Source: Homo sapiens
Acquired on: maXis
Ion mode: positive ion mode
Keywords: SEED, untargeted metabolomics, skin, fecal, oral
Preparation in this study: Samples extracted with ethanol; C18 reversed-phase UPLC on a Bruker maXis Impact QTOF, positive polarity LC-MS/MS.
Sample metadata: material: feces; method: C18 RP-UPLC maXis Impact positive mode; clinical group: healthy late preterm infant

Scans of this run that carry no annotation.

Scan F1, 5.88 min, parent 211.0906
<MZ>209.149 179.103 149.056 106.034 105.031 95.047 77.037</MZ>
<relInt>15 6 48 6 100 10 7</relInt>

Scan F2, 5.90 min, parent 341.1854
<MZ>341.185 285.124 269.131 163.072 119.083 106.034 105.031</MZ>
<relInt>100 18 7 85 4 4 87</relInt>

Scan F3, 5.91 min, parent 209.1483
<MZ>209.148 194.129 179.102 149.056 107.084 105.031 95.047 77.037</MZ>
<relInt>22 5 9 64 4 100 12 7</relInt>

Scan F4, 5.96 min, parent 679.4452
<MZ>679.447 677.424 677.379 502.346 501.346 483.332 433.284 415.274 367.201 367.136 366.132 365.127 363.112 357.272 338.101 337.097 335.211</MZ>
<relInt>100 2 3 2 7 1 1 4 2 1 5 31 2 4 3 13 2</relInt>

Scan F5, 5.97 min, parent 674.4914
<MZ>674.493 672.376 671.356 502.341 501.344 469.235 443.346 425.332 365.128 363.115 359.174 358.267 357.273 355.169 338.100 337.097 335.214 233.168 227.124 197.186 189.109 175.129 165.087 163.073 151.073 149.055 117.088 99.076</MZ>
<relInt>6 5 6 9 43 6 6 5 100 9 5 5 14 5 5 55 8 12 9 10 5 16 8 17 6 8 20 6</relInt>

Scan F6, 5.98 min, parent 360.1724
<MZ>358.277 180.074 179.065 173.128 164.076 163.071 150.061 149.056 147.113 144.100 122.026 121.026 120.079 109.099 106.033 105.031 85.026 81.069</MZ>
<relInt>8 6 53 7 14 90 5 63 8 7 8 60 7 7 6 100 15 7</relInt>

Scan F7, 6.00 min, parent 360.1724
<MZ>179.067 163.073 150.060 149.056 121.026 120.078 105.030 93.067</MZ>
<relInt>7 13 8 100 11 5 29 4</relInt>

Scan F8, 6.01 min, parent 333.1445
<MZ>150.060 149.056 105.031</MZ>
<relInt>11 100 28</relInt>

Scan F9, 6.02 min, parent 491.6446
<MZ>476.098 475.096 389.082 371.072 335.091 334.089 285.058 267.047 215.017 197.008 150.059 149.056 105.031</MZ>
<relInt>9 30 10 13 13 100 9 6 10 7 7 61 39</relInt>

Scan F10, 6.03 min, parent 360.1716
<MZ>150.060 149.056 105.031</MZ>
<relInt>11 100 29</relInt>

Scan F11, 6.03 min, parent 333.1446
<MZ>150.059 149.056 105.031</MZ>
<relInt>11 100 30</relInt>

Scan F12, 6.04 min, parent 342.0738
<MZ>283.019 265.008 238.993 230.990 212.979 195.005 168.990 163.071 150.980 150.059 149.056 106.035 105.031 95.047</MZ>
<relInt>17 4 18 4 15 12 7 17 15 5 58 7 100 6</relInt>

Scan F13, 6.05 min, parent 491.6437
<MZ>476.098 475.095 389.081 371.071 335.091 334.088 285.057 267.047 215.017 197.007 178.997 150.059 149.056 105.031</MZ>
<relInt>9 29 9 12 13 100 9 6 11 6 4 6 61 37</relInt>

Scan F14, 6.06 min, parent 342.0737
<MZ>283.019 265.008 238.994 230.989 212.979 195.004 176.994 168.990 163.071 150.980 150.060 149.056 106.034 105.031 95.047</MZ>
<relInt>15 4 15 4 15 8 4 6 21 15 6 63 7 100 5</relInt>

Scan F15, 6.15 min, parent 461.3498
<MZ>459.316 444.341 443.337 442.322 205.116 191.104 177.086 166.091 165.086 163.107 159.113 151.073 149.093 149.055 137.091 123.113 121.097 109.099 107.079 105.032 95.082 81.067</MZ>
<relInt>17 5 11 6 11 11 11 13 100 8 4 5 11 12 4 8 6 9 4 4 6 6</relInt>

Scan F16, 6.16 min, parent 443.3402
<MZ>440.327 373.220 300.253 299.250 269.259 268.254 233.071 205.117 191.102 180.983 177.086 173.095 166.090 165.086 163.108 159.111 155.007 149.126 149.091 149.054 137.092 123.112 119.085 107.083 105.030 95.084 85.028 81.069</MZ>
<relInt>5 5 43 90 7 24 5 15 5 5 11 5 9 100 5 5 6 5 8 10 5 6 6 5 6 6 11 6</relInt>

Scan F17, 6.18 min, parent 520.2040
<MZ>337.120 193.080 150.059 149.056 105.031</MZ>
<relInt>4 8 11 100 11</relInt>

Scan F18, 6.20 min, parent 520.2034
<MZ>193.081 150.059 149.056 105.030</MZ>
<relInt>7 10 100 11</relInt>

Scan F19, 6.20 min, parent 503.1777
<MZ>282.076 193.081 150.059 149.056 105.031</MZ>
<relInt>5 5 12 100 14</relInt>

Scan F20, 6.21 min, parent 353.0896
<MZ>337.203 296.250 291.228 261.213 247.079 234.073 233.072 215.020 149.054 133.100 131.080 128.141 123.077 109.099 105.031 95.084 83.082</MZ>
<relInt>6 6 5 5 5 7 100 6 5 4 5 8 5 4 8 7 5</relInt>

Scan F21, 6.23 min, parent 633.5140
<MZ>373.218 337.095 300.255 299.250 282.243 281.240 279.224 264.233 263.230 253.245 245.219 179.137 175.146 165.122 161.128 155.138 151.144 151.108 149.128 149.055 147.113 141.123 137.093 125.094 123.114 111.114 109.099 97.099</MZ>
<relInt>6 15 19 100 16 80 18 11 43 23 20 8 7 9 6 19 6 9 7 38 11 12 7 6 6 9 12 12</relInt>

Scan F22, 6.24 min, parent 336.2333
<MZ>319.189 285.059 267.045 261.096 247.076 216.023 215.017 197.008 179.000 173.046 160.984 151.062 150.059 149.056 147.114 133.097 123.112 109.096 107.084 106.035 105.069 105.031 95.084 95.048 93.065 81.067</MZ>
<relInt>7 16 14 10 25 10 68 33 21 8 6 27 20 77 8 7 6 6 7 12 7 100 9 10 6 8</relInt>

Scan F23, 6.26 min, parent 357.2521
<MZ>357.251 355.276 355.207 333.112 249.058 231.044 215.017 197.004 164.075 163.073 149.054 140.989 119.081 109.099 107.083 105.031 95.080</MZ>
<relInt>100 1 3 2 4 1 2 2 2 11 4 1 2 2 2 11 2</relInt>

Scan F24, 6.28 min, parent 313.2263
<MZ>313.226 150.059 149.056 105.031</MZ>
<relInt>16 4 100 34</relInt>

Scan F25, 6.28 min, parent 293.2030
<MZ>293.203 285.056 267.066 249.056 247.076 233.065 231.045 229.067 215.016 197.006 192.997 178.999 174.986 165.124 163.106 156.976 152.110 151.107 146.994 133.096 121.060 119.082 109.063 105.066 105.032 95.083 95.047 93.067</MZ>
<relInt>100 8 8 14 11 6 5 5 27 24 8 15 10 13 7 9 5 48 7 5 6 7 6 10 15 6 19 5</relInt>

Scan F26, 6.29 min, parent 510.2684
<MZ>338.260 326.267 325.265 251.230 173.017 155.006 135.111 121.098 109.098 98.981 88.037</MZ>
<relInt>13 23 100 6 12 17 4 4 4 7 6</relInt>

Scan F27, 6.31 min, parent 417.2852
<MZ>415.292 415.260 399.273 381.262 312.244 267.242 266.241 238.218 237.215 219.203 163.067 146.058 145.057 135.113 121.096 116.031 111.115 109.097 106.047 97.098 95.082 85.025 83.084</MZ>
<relInt>6 7 5 10 9 4 25 9 43 9 24 5 100 7 5 16 5 4 51 5 4 4 6</relInt>

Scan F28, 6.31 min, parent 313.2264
<MZ>313.226 293.204 150.059 149.056 105.031</MZ>
<relInt>23 8 5 100 36</relInt>

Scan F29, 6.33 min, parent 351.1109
<MZ>351.111 311.183 231.085 215.018 199.141 197.010 160.986 151.091 149.055 149.007 133.082 105.032 93.066 89.056 85.098</MZ>
<relInt>100 6 6 5 5 5 8 7 6 5 7 8 5 15 11</relInt>

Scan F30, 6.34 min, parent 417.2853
<MZ>415.287 415.256 381.266 312.244 267.241 266.241 238.217 237.214 215.016 208.123 163.067 149.130 149.056 146.060 145.057 134.063 133.061 125.092 116.030 111.114 107.083 106.047 105.031 97.099 97.062 91.051 85.026 83.084</MZ>
<relInt>26 25 6 6 7 24 7 43 7 5 24 10 11 6 94 6 100 5 20 8 9 41 11 6 6 5 20 10</relInt>
